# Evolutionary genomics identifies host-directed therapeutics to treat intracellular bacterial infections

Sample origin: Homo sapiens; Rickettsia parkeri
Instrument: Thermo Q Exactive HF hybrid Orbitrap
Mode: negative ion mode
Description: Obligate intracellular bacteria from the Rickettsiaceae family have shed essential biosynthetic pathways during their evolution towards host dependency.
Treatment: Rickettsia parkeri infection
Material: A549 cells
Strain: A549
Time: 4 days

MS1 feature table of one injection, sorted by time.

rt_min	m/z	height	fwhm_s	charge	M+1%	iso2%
6.31	760.5139	2.8e5	12	1	52	-
6.31	886.6166	2.2e5	6	1	72	-
6.31	807.5860	2.0e5	6	1	53	-
6.31	872.5972	2.0e5	4	1	57	-
6.31	593.5294	1.9e5	6	-	-	-
6.31	674.5134	1.3e6	5	1	50	-
6.31	780.5555	1.0e6	6	1	48	-
6.31	599.5453	7.4e5	4	-	-	-
6.31	704.5233	3.2e5	4	1	46	-
6.31	1562.2060	2.7e5	5	1	136	52
6.31	763.4643	2.7e5	4	-	-	-
6.31	768.3570	2.2e5	5	-	-	-
6.31	786.5315	1.9e5	4	-	-	-
6.31	1128.7541	1.8e5	4	-	-	-
6.31	539.5241	1.8e5	4	-	-	-
6.32	762.5448	4.4e5	5	-	-	-
6.32	574.4974	2.7e5	4	-	-	-
6.32	837.6138	2.6e5	5	-	-	-
6.33	601.5167	7.3e5	4	1	40	-
6.33	613.5166	4.1e5	4	1	54	-
6.33	881.6485	4.1e5	4	-	-	-
6.33	1289.8460	3.0e5	4	1	79	-
6.34	813.6136	1.3e6	5	-	-	-
6.34	1446.1277	7.0e5	5	1	83	37
6.34	821.2844	5.8e5	5	-	-	-
6.34	866.6298	4.7e5	4	-	-	-
6.34	1266.8400	2.8e5	5	-	-	-
6.35	880.6450	7.0e5	4	-	-	-
6.35	794.2644	5.0e5	4	-	-	-
6.36	796.2625	2.4e5	3	-	-	-
6.36	700.1807	2.3e5	3	-	-	-
6.36	819.5761	2.2e5	5	-	-	-
6.36	1540.1641	1.8e5	4	-	-	-
6.37	1402.0631	1.6e6	4	1	93	51
6.37	1472.1426	9.6e5	4	1	112	58
6.37	782.5309	4.6e5	5	1	35	-
6.37	339.1996	4.6e5	10	1	24	-
6.37	1032.8046	2.9e5	6	1	72	-
6.37	763.5232	2.8e5	6	-	-	-
6.37	578.5167	2.6e5	3	-	-	-
